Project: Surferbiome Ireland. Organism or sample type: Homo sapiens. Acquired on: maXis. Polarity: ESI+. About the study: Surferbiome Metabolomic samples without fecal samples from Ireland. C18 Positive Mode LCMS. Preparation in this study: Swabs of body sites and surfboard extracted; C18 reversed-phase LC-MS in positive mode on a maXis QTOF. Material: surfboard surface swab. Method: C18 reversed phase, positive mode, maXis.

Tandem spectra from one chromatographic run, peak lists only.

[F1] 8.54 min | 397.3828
90.9752: 34%
95.0838: 36%
97.1006: 27%
109.0990: 36%
123.1139: 67%
161.1282: 32%
179.1783: 29%
184.8860: 28%
189.1712: 46%
195.1239: 38%
201.1679: 30%
205.1914: 29%
215.1811: 28%
227.0371: 40%
249.2653: 42%
337.1075: 46%
338.1115: 58%
397.3812: 100%

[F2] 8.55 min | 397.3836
101.0617: 33%
117.0671: 29%
133.1039: 33%
135.1251: 32%
158.9068: 29%
160.1194: 28%
163.1470: 31%
165.1590: 40%
175.1540: 30%
196.8661: 29%
213.1604: 35%
233.0791: 38%
288.2776: 32%
316.3027: 31%
337.1054: 33%
354.2433: 29%
395.1749: 31%
397.3827: 100%

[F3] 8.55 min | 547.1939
124.0862: 10%
173.1603: 9%
175.8993: 8%
185.8841: 10%
216.9149: 9%
233.0723: 18%
235.0833: 9%
269.1454: 9%
301.9153: 11%
334.9571: 9%
337.1066: 100%
338.1057: 29%
339.1100: 10%
339.1760: 13%
365.1294: 9%
366.1303: 10%
544.4059: 10%
545.3518: 8%

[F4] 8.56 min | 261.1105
118.9414: 32%
168.9641: 4%
177.9485: 24%
179.1464: 26%
205.1145: 52%
243.1178: 30%
261.1135: 100%

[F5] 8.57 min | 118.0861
100.0352: 27%
118.0879: 100%

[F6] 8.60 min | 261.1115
109.0971: 64%
175.0043: 71%
176.0736: 51%
177.1170: 34%
178.9950: 47%
185.1127: 37%
187.0760: 13%
218.1142: 70%
225.1454: 100%
227.8888: 36%
233.9056: 46%
243.2049: 49%
244.1048: 41%

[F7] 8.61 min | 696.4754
87.0444: 86%
122.0795: 36%
145.0847: 38%
157.1204: 37%
175.1295: 57%
203.1280: 54%
262.1832: 34%
312.3103: 35%
337.1075: 40%
346.2307: 35%
353.0822: 50%
381.1136: 54%
453.3292: 42%
563.3766: 39%
693.4957: 59%
693.9846: 54%
694.4933: 51%
696.4671: 100%

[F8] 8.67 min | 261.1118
80.9496: 50%
118.9567: 100%
150.9162: 9%
203.0586: 92%
207.1409: 99%
218.0935: 48%
223.2225: 86%
238.8810: 79%
240.7249: 55%
253.0362: 88%

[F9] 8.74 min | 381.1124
81.9092: 6%
144.1463: 6%
184.8897: 48%
203.1293: 18%
242.0465: 62%
242.8451: 38%
249.1114: 42%
250.0881: 36%
254.0489: 64%
281.2235: 44%
337.1617: 40%
338.1662: 64%
343.2075: 40%
363.3021: 100%
379.2076: 57%
379.2812: 29%
381.1176: 64%

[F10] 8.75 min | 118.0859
77.0293: 2%
118.0851: 100%

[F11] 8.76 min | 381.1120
90.9769: 100%
99.1185: 76%
175.1246: 76%
194.8210: 97%
205.0115: 60%
226.0402: 69%
261.1051: 65%
264.8638: 73%
310.9336: 100%
323.1619: 68%
332.9403: 68%
335.3057: 71%
340.3550: 89%
342.0587: 73%
363.3164: 77%
364.3022: 71%
365.1944: 77%
379.1371: 61%

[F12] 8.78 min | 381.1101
80.9423: 54%
135.0026: 61%
176.0654: 49%
179.0916: 76%
195.1199: 70%
196.8689: 80%
203.0584: 56%
211.0441: 54%
212.0444: 45%
240.1637: 69%
270.1311: 63%
280.0480: 45%
282.2578: 63%
313.7905: 61%
319.1265: 58%
347.8521: 51%
363.3076: 100%
379.2003: 52%

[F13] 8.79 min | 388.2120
86.1030: 87%
149.0197: 100%
162.0520: 51%
184.8934: 59%
204.9151: 55%
205.9294: 64%
206.8947: 55%
218.9160: 75%
229.0392: 65%
243.2758: 71%
248.1804: 83%
258.0183: 62%
283.1703: 84%
341.1886: 62%
344.9921: 49%
371.2294: 96%
386.2658: 61%
386.4104: 62%

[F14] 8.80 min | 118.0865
100.1108: 11%
118.0875: 100%

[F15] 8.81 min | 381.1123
101.0578: 98%
133.0857: 95%
149.0709: 69%
149.0952: 93%
195.1243: 81%
203.1352: 87%
237.0230: 85%
237.1026: 79%
255.1435: 100%
315.1976: 67%
327.9945: 64%
335.2815: 63%
336.9360: 91%
340.2242: 63%
367.2766: 79%
379.2121: 81%
379.2895: 82%
379.3244: 69%

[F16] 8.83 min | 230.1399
137.0569: 23%
137.0941: 16%
153.0900: 9%
161.0314: 25%
167.0139: 21%
172.0870: 19%
184.8882: 23%
185.0477: 17%
189.1101: 22%
190.0985: 17%
205.2456: 2%
211.1685: 13%
230.1406: 100%

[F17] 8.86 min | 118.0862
118.0857: 100%
118.1039: 28%
118.1320: 16%

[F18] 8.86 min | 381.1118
87.0451: 74%
95.0546: 70%
97.0985: 88%
98.9822: 63%
123.9423: 83%
133.0878: 70%
176.1023: 67%
177.0532: 72%
204.0680: 62%
251.0446: 59%
305.0491: 70%
318.8851: 71%
329.2371: 74%
339.1209: 70%
364.3105: 64%
373.0624: 71%
379.1672: 100%
379.2385: 63%

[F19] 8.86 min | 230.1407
96.0534: 10%
184.8883: 14%
185.8948: 12%
189.9304: 20%
190.1277: 11%
190.9509: 2%
204.1220: 15%
205.0119: 13%
211.1365: 21%
214.0988: 13%
214.1337: 20%
230.1420: 100%

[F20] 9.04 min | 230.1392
99.9736: 17%
104.0410: 15%
123.0941: 16%
124.0907: 20%
129.0328: 19%
134.8250: 17%
147.9541: 22%
150.0700: 22%
162.0471: 19%
164.0803: 16%
171.0637: 21%
171.0949: 19%
188.8965: 17%
189.1324: 20%
190.1334: 18%
191.0280: 22%
213.1141: 39%
230.1427: 100%

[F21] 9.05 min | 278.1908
105.0715: 86%
117.0715: 75%
125.0559: 93%
149.0199: 72%
155.0838: 79%
165.0595: 100%
179.1146: 68%
192.0900: 76%
201.0499: 71%
203.0841: 69%
204.0938: 68%
204.8385: 58%
208.8869: 74%
216.9267: 72%
218.1068: 79%
234.1376: 78%
237.1147: 60%
251.0354: 72%

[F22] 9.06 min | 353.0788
80.9493: 31%
113.1301: 23%
125.0288: 31%
158.9741: 22%
173.1442: 21%
193.0908: 21%
205.1225: 19%
216.9218: 29%
256.1469: 20%
286.9858: 19%
298.1306: 20%
304.1950: 22%
318.1217: 27%
333.2160: 24%
334.2976: 100%
351.1549: 19%
351.2118: 54%
353.0790: 77%

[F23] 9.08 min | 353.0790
147.1351: 39%
151.0965: 32%
165.1357: 37%
183.1027: 39%
187.1107: 43%
215.1264: 29%
217.0755: 29%
227.1804: 37%
229.0779: 45%
230.1321: 34%
233.0756: 39%
250.8836: 30%
295.9278: 29%
302.3327: 31%
307.2433: 35%
334.2910: 33%
351.2095: 100%
353.0766: 39%

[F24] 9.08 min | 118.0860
96.5800: 12%
118.0862: 100%

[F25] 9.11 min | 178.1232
92.0533: 42%
105.0285: 21%
119.0488: 48%
123.0784: 24%
125.0667: 30%
136.0856: 36%
137.0822: 40%
161.9683: 28%
162.1303: 24%
178.1248: 100%

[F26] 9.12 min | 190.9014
103.8807: 100%
119.0497: 76%
122.0682: 98%
122.9197: 74%
126.9567: 10%
132.0532: 56%
163.0961: 95%
172.0866: 68%
173.0894: 94%
175.1222: 94%
190.8985: 73%

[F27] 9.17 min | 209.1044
77.0906: 47%
80.9478: 36%
149.0611: 33%
150.0647: 100%
152.0686: 6%
153.0900: 57%
168.0793: 46%
173.1316: 35%
178.0812: 6%
193.1577: 72%
205.9496: 23%
209.1053: 50%

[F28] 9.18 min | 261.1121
90.9772: 100%
99.0456: 50%
125.0292: 32%
135.0513: 60%
142.0610: 46%
163.1472: 31%
176.0683: 31%
176.1184: 52%
184.1025: 32%
201.1427: 43%
207.1352: 23%
209.1600: 22%
213.9129: 37%
218.9987: 56%
225.1542: 53%
233.1127: 57%
243.1584: 37%
244.1233: 54%

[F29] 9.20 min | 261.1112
89.9957: 26%
96.9166: 16%
107.1170: 23%
121.1018: 25%
142.0847: 22%
177.0402: 22%
180.0923: 15%
185.0747: 18%
192.8953: 23%
203.0983: 18%
205.0833: 18%
207.1361: 20%
227.1630: 25%
237.9050: 18%
239.1638: 28%
243.1428: 19%
244.1201: 21%
261.1135: 100%

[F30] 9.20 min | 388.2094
80.9496: 41%
164.0803: 31%
167.0293: 28%
184.8861: 100%
191.0610: 25%
219.0369: 43%
220.8617: 34%
223.0651: 39%
233.0155: 35%
247.8833: 41%
259.2014: 33%
325.2496: 46%
325.3249: 28%
340.8733: 37%
342.7733: 35%
351.2455: 38%
371.2489: 36%
386.2545: 53%
